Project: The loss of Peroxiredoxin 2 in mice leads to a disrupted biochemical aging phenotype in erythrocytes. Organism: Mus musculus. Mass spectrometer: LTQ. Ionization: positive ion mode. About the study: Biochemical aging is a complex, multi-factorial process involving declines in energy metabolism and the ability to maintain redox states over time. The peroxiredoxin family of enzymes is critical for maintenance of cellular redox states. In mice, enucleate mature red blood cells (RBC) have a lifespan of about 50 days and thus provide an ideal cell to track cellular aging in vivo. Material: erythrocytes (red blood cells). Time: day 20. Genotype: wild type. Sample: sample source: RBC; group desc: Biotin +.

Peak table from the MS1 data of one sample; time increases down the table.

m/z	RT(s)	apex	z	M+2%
277.4	263	1.2e4	-	-
388.0	263	1.1e4	-	-
552.5	263	1.4e4	-	-
394.5	263	8.2e4	-	-
810.6	264	2.2e4	-	-
664.3	264	1.5e4	-	-
571.6	264	1.3e4	-	-
248.1	264	2.5e4	-	-
577.3	264	1.2e4	1	-
162.1	265	2.1e4	-	-
618.2	265	2.0e4	1	-
318.2	265	1.2e4	-	-
583.8	265	1.1e4	-	-
382.1	265	4.9e4	1	20
412.3	265	2.2e4	-	-
581.8	265	1.9e4	-	-
336.0	265	1.3e4	-	-
410.9	266	4.8e4	-	-
346.1	266	1.6e4	-	-
339.2	266	1.6e4	-	-
338.1	266	3.0e4	-	-
379.3	266	1.2e4	-	-
596.5	266	1.8e4	-	-
611.2	267	1.9e4	-	-
456.1	267	1.4e4	-	-
328.2	267	1.3e4	-	-
439.2	267	1.1e4	-	-
464.0	267	1.1e4	-	-
426.1	268	5.9e4	-	-
425.5	268	2.1e4	-	-
408.4	268	1.7e4	-	-
348.2	268	2.1e4	-	-
504.0	268	1.7e4	-	-
347.1	269	3.5e4	-	-
352.3	269	1.8e4	-	-
353.3	269	1.4e4	-	-
826.5	269	4.9e4	-	-
810.5	269	4.5e4	-	-
431.3	269	4.3e4	-	-
387.2	269	4.0e4	-	-
427.2	269	2.8e4	-	-
433.3	269	2.3e4	-	-
432.4	269	2.2e4	-	-
447.2	269	2.0e4	-	-
523.0	269	1.6e4	-	-
346.4	269	1.4e4	-	-
445.4	269	1.3e4	-	-
415.2	269	1.3e4	-	-
373.3	269	1.3e4	-	-
484.6	269	1.1e4	-	-
410.5	269	4.6e4	-	-
813.1	269	1.8e4	1	-
403.3	269	1.5e4	-	-
340.3	269	1.2e4	-	-
475.3	270	5.2e4	1	-
470.2	270	3.3e4	1	16
192.1	270	3.3e4	-	-
315.1	270	3.1e4	-	-
359.3	270	2.9e4	-	-
491.3	270	1.9e4	1	-
375.1	270	1.9e4	-	-
444.5	270	1.8e4	-	-
622.3	270	1.4e4	1	-
620.9	270	1.2e4	-	-
566.0	270	1.2e4	-	-
319.3	270	1.2e4	-	-
434.3	270	1.1e4	-	-
230.1	270	3.3e4	-	-
275.1	270	1.3e4	-	-
409.2	271	2.5e4	-	-
504.1	271	1.9e4	-	-
505.1	271	1.5e4	-	-
507.0	271	1.2e4	-	-
518.0	272	1.2e4	-	-
270.1	272	3.7e4	-	-
290.2	272	2.3e4	-	-
115.2	272	2.2e4	-	-
413.3	272	1.7e4	-	-
291.2	272	1.5e4	-	-
423.1	272	1.4e4	-	-
411.1	273	6.4e4	-	-
194.1	273	5.1e4	-	-
214.2	273	3.9e4	-	-
236.0	273	3.4e4	-	-
384.2	273	1.3e4	-	-
156.2	273	1.3e4	-	-
528.9	273	1.3e4	-	-
410.1	273	2.4e4	-	-
348.1	273	1.3e4	-	-
540.4	273	1.3e4	-	-
177.0	274	4.6e4	-	-
233.2	274	4.4e4	-	-
344.2	274	1.2e4	-	-
294.1	274	1.5e4	-	-
551.0	274	1.3e4	-	-
210.1	274	7.1e4	-	-
208.2	274	6.2e4	-	-
232.1	274	4.6e4	-	-
565.7	274	1.2e4	-	-
619.9	275	2.5e4	-	-
